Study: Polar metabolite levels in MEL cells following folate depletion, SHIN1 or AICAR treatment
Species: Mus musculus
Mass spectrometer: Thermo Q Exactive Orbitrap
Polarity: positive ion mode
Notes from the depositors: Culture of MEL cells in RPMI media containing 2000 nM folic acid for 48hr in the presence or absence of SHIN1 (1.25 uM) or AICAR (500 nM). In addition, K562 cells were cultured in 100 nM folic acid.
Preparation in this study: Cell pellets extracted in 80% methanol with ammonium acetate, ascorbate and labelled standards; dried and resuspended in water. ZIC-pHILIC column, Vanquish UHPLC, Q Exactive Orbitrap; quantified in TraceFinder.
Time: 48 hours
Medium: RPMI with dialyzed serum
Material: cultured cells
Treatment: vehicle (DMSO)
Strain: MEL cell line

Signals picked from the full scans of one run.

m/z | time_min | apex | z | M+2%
693.816 | 17.97 | 2.3e5 | - | -
662.817 | 17.97 | 2.3e5 | - | -
830.782 | 17.97 | 2.3e5 | - | -
549.808 | 17.97 | 2.2e5 | - | -
704.808 | 18.00 | 2.8e5 | - | -
684.798 | 18.00 | 2.8e5 | - | -
536.843 | 18.00 | 2.5e5 | - | -
600.817 | 18.00 | 2.4e5 | - | -
505.843 | 18.00 | 2.4e5 | - | -
516.834 | 18.02 | 3.1e5 | - | -
631.815 | 18.02 | 2.7e5 | - | -
651.826 | 18.02 | 2.6e5 | - | -
715.799 | 18.02 | 2.5e5 | - | -
735.808 | 18.02 | 2.2e5 | - | -
474.843 | 18.02 | 2.1e5 | - | -
78.956 | 18.05 | 1.8e6 | - | -
609.834 | 18.05 | 2.9e5 | - | -
776.767 | 18.05 | 2.4e5 | - | -
568.785 | 18.07 | 1.5e6 | - | -
128.949 | 18.07 | 1.1e6 | - | -
524.822 | 18.07 | 8.2e5 | - | -
586.822 | 18.07 | 7.4e5 | - | -
670.804 | 18.07 | 7.0e5 | 1 | -
330.877 | 18.07 | 6.1e5 | - | -
608.778 | 18.07 | 6.0e5 | - | -
630.786 | 18.07 | 5.9e5 | - | -
652.767 | 18.07 | 5.2e5 | - | -
674.749 | 18.07 | 4.9e5 | - | -
714.768 | 18.07 | 4.0e5 | - | -
754.786 | 18.07 | 3.6e5 | - | -
736.750 | 18.07 | 3.3e5 | - | -
432.852 | 18.07 | 3.0e5 | - | -
398.846 | 18.07 | 2.9e5 | - | -
780.713 | 18.07 | 2.9e5 | - | -
443.842 | 18.07 | 2.5e5 | - | -
714.740 | 18.07 | 2.2e5 | - | -
798.750 | 18.07 | 2.1e5 | - | -
480.858 | 18.07 | 1.1e6 | - | -
396.875 | 18.07 | 6.4e5 | - | -
440.839 | 18.09 | 1.5e6 | 1 | -
502.813 | 18.09 | 1.4e6 | - | -
128.960 | 18.09 | 9.7e5 | - | -
502.839 | 18.09 | 9.2e5 | - | -
546.804 | 18.09 | 6.8e5 | - | -
608.803 | 18.09 | 6.3e5 | - | -
564.840 | 18.09 | 5.4e5 | - | -
648.822 | 18.09 | 5.3e5 | - | -
692.785 | 18.09 | 5.1e5 | - | -
732.804 | 18.09 | 3.7e5 | - | -
374.867 | 18.09 | 3.3e5 | - | -
838.768 | 18.09 | 2.6e5 | - | -
228.007 | 18.09 | 2.5e5 | - | -
922.751 | 18.09 | 2.3e5 | - | -
710.821 | 18.09 | 2.2e5 | - | -
336.871 | 18.10 | 2.2e5 | - | -
436.842 | 18.12 | 3.8e5 | - | -
144.922 | 18.12 | 3.7e5 | - | -
224.913 | 18.14 | 1.2e6 | - | -
312.892 | 18.14 | 1.1e6 | 1 | -
268.902 | 18.14 | 1.0e6 | - | -
542.858 | 18.14 | 7.8e5 | - | -
145.931 | 18.14 | 6.3e5 | - | -
146.932 | 18.14 | 3.9e5 | - | -
624.777 | 18.14 | 3.4e5 | - | -
562.777 | 18.14 | 3.2e5 | - | -
646.759 | 18.14 | 2.9e5 | - | -
664.795 | 18.14 | 2.5e5 | - | -
128.993 | 18.14 | 2.3e5 | - | -
668.742 | 18.14 | 2.3e5 | - | -
690.722 | 18.14 | 2.2e5 | - | -
624.751 | 18.14 | 2.1e5 | - | -
584.759 | 18.16 | 5.9e5 | - | -
518.787 | 18.16 | 5.8e5 | - | -
228.910 | 18.16 | 4.8e5 | - | -
518.813 | 18.16 | 4.1e5 | - | -
686.778 | 18.16 | 3.3e5 | - | -
602.796 | 18.16 | 3.0e5 | - | -
412.823 | 18.19 | 1.5e6 | 1 | 15
478.795 | 18.19 | 1.1e6 | - | -
540.796 | 18.19 | 3.5e5 | - | -
580.813 | 18.19 | 2.8e5 | - | -
534.762 | 18.19 | 2.5e5 | - | -
456.813 | 18.19 | 5.4e5 | 1 | -
434.831 | 18.21 | 6.9e5 | 1 | 13
496.832 | 18.21 | 4.3e5 | - | -
558.831 | 18.21 | 3.8e5 | - | -
600.733 | 18.21 | 2.9e5 | - | -
350.848 | 18.24 | 1.5e6 | 1 | 16
494.769 | 18.24 | 7.2e5 | - | -
328.866 | 18.24 | 5.9e5 | 1 | 21
412.848 | 18.24 | 4.1e5 | - | -
284.876 | 18.24 | 3.8e5 | - | -
80.954 | 18.24 | 3.6e5 | - | -
144.923 | 18.24 | 3.5e5 | - | -
374.828 | 18.24 | 3.3e5 | - | -
534.787 | 18.24 | 2.6e5 | - | -
556.769 | 18.24 | 2.3e5 | - | -
596.788 | 18.24 | 2.1e5 | - | -
428.797 | 18.24 | 9.0e5 | - | -
450.805 | 18.24 | 5.4e5 | 1 | 16
